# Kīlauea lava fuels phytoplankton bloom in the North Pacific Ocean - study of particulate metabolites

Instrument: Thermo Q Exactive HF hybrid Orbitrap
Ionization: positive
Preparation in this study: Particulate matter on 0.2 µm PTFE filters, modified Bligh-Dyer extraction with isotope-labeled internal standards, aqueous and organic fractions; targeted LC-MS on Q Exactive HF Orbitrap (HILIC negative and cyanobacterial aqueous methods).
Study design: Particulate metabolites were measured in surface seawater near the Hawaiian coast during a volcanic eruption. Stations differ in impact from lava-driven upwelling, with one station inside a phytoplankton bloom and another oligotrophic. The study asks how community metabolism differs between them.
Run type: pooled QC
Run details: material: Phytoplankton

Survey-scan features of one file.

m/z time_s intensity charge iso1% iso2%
122.538 644 5.7e4 - - -
301.141 644 3.8e4 - - -
169.009 644 4.6e4 - - -
131.035 644 4.3e4 - - -
111.021 645 5.0e5 - - -
319.284 645 3.3e4 - - -
210.035 645 3.2e4 - - -
341.266 645 3.1e4 - - -
103.956 646 1.9e5 - - -
95.050 646 1.3e5 - - -
475.298 646 8.2e4 1 33 -
102.092 646 8.1e4 - - -
124.045 646 3.3e4 - - -
156.991 646 1.5e5 - - -
111.538 646 4.5e4 - - -
156.991 647 1.6e5 - - -
275.258 647 6.6e4 - - -
169.009 647 5.4e4 - - -
144.971 647 4.9e4 - - -
336.869 647 4.3e4 - - -
139.005 647 3.2e4 - - -
111.522 648 5.3e4 - - -
102.041 648 8.6e4 - - -
122.556 648 5.5e4 - - -
139.028 648 3.4e4 - - -
183.988 649 3.2e4 - - -
95.050 649 1.3e5 - - -
199.988 650 5.1e5 1 7 -
111.020 650 3.8e5 - - -
131.035 650 3.9e4 - - -
156.991 650 1.6e5 - - -
94.546 650 1.3e5 - - -
102.092 651 8.6e4 - - -
188.563 651 1.8e5 - - -
95.050 651 1.2e5 - - -
131.035 651 3.8e4 - - -
113.964 652 2.4e5 - - -
111.538 652 4.0e4 - - -
111.021 652 4.8e5 - - -
389.112 653 3.3e4 - - -
